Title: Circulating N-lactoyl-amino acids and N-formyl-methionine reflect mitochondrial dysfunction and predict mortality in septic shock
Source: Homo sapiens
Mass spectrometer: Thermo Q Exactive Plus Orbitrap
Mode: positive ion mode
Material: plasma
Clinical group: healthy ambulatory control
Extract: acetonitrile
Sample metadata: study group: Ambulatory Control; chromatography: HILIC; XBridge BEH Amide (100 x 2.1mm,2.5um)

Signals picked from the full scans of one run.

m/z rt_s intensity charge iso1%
254.975 844 2.3e5 - -
119.086 844 1.8e5 - -
274.932 844 1.1e5 - -
126.055 844 1.0e5 - -
209.990 844 7.4e4 - -
100.051 844 4.0e4 - -
279.030 844 2.8e4 - -
240.000 845 8.3e4 1 16
174.972 845 8.2e4 - -
195.088 845 5.5e4 - -
110.060 845 5.4e4 - -
210.988 845 5.2e4 - -
81.070 845 5.1e4 - -
137.133 845 4.9e4 - -
317.942 845 4.7e4 - -
316.979 845 4.4e4 - -
141.091 845 3.8e4 - -
155.081 845 3.2e4 - -
318.939 847 1.7e5 1 18
313.983 847 1.3e5 1 17
263.056 847 1.1e5 - -
199.009 847 9.2e4 - -
159.113 847 7.2e4 - -
259.061 847 6.6e4 - -
317.172 847 6.6e4 - -
408.180 847 5.3e4 - -
152.071 847 5.1e4 - -
382.200 847 4.8e4 - -
501.199 847 4.7e4 1 29
112.039 847 3.5e4 - -
312.987 847 3.3e4 - -
143.070 847 3.2e4 - -
85.048 847 3.1e4 - -
170.081 847 3.0e4 - -
165.055 847 2.9e4 - -
190.980 847 2.7e4 - -
235.061 847 2.6e4 - -
191.073 848 1.4e5 1 11
430.161 848 9.4e4 1 22
88.039 848 5.6e4 - -
250.988 848 5.4e4 - -
333.146 848 4.4e4 - -
457.161 848 3.8e4 - -
247.040 848 3.7e4 - -
256.973 848 3.1e4 - -
139.075 848 2.8e4 - -
340.248 848 2.7e4 - -
189.058 849 1.5e5 - -
295.190 849 1.2e5 1 19
167.037 849 5.1e4 - -
231.066 851 2.3e5 - -
165.021 851 7.9e4 - -
245.024 851 3.5e4 - -
154.086 851 2.7e4 - -
194.118 852 3.2e5 1 12
229.050 852 3.0e5 1 7
134.118 852 1.1e5 - -
243.134 852 7.8e4 - -
127.075 852 4.1e4 - -
271.227 852 3.9e4 - -
409.200 852 3.8e4 - -
226.107 852 3.6e4 - -
334.913 852 3.0e4 - -
222.112 852 2.7e4 - -
104.071 853 2.6e5 - -
155.070 853 7.3e4 - -
299.258 853 7.2e4 - -
172.097 853 6.8e4 - -
185.081 853 6.0e4 - -
261.077 853 5.8e4 - -
334.137 853 5.2e4 - -
288.004 853 4.9e4 - -
95.086 853 4.9e4 - -
338.163 853 4.4e4 - -
197.989 853 4.0e4 - -
172.133 855 1.1e5 - -
217.107 855 1.0e5 - -
109.101 855 6.2e4 - -
263.038 855 6.0e4 - -
192.088 855 4.3e4 - -
202.107 855 3.7e4 - -
124.051 855 2.7e4 - -
137.071 856 6.9e4 - -
108.056 856 5.8e4 - -
186.149 856 5.0e4 - -
223.064 856 4.4e4 - -
120.011 856 4.2e4 - -
155.107 856 3.7e4 - -
159.067 856 3.1e4 - -
139.087 856 2.8e4 - -
122.071 857 1.5e5 - -
316.188 857 1.3e5 1 16
339.264 857 1.3e5 - -
220.133 857 5.1e4 - -
173.082 857 4.6e4 - -
234.185 857 3.0e4 - -
331.002 857 2.9e4 - -
120.056 858 2.1e5 1 8
327.008 858 1.1e5 - -
329.005 858 1.1e5 - -
